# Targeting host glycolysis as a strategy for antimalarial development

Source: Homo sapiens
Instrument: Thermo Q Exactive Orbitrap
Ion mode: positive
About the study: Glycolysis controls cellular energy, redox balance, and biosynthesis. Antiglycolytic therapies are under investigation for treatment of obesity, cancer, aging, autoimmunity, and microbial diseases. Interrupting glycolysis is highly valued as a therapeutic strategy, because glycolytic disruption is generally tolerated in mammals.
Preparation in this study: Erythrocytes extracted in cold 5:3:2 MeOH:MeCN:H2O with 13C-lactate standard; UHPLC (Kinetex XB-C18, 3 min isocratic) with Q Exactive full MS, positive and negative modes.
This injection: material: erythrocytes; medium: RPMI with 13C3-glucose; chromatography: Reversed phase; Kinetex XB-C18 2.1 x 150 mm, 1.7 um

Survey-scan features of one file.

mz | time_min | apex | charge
319.304 | 1.21 | 7.1e7 | 1
319.705 | 1.21 | 4.3e7 | -
204.123 | 1.21 | 3.5e7 | 1
123.056 | 1.21 | 2.1e7 | 1
319.906 | 1.21 | 1.9e7 | -
241.155 | 1.21 | 1.1e7 | -
230.096 | 1.21 | 1.1e7 | 1
72.082 | 1.21 | 1.0e7 | -
144.102 | 1.21 | 1.0e7 | -
364.345 | 1.21 | 8.5e6 | -
364.095 | 1.21 | 7.7e6 | -
218.139 | 1.21 | 6.4e6 | -
229.155 | 1.21 | 6.4e6 | -
249.243 | 1.21 | 5.5e6 | 2
182.058 | 1.21 | 5.4e6 | -
134.027 | 1.21 | 5.0e6 | -
406.128 | 1.21 | 4.8e6 | -
249.494 | 1.21 | 4.6e6 | -
320.107 | 1.21 | 4.4e6 | -
165.055 | 1.21 | 4.3e6 | -
405.877 | 1.21 | 4.1e6 | 2
335.108 | 1.21 | 3.5e6 | -
531.502 | 1.21 | 3.4e6 | -
334.907 | 1.21 | 3.2e6 | -
370.175 | 1.21 | 3.0e6 | -
299.887 | 1.21 | 3.0e6 | -
123.044 | 1.21 | 2.9e6 | -
796.749 | 1.21 | 2.8e6 | -
300.087 | 1.21 | 2.7e6 | -
468.195 | 1.21 | 2.7e6 | -
335.308 | 1.21 | 2.6e6 | -
339.569 | 1.21 | 2.4e6 | -
266.589 | 1.21 | 2.4e6 | -
268.052 | 1.21 | 2.3e6 | -
285.610 | 1.21 | 2.2e6 | -
186.106 | 1.21 | 1.9e6 | -
291.270 | 1.21 | 1.9e6 | -
485.458 | 1.21 | 1.8e6 | -
291.878 | 1.21 | 1.8e6 | -
532.171 | 1.21 | 1.7e6 | -
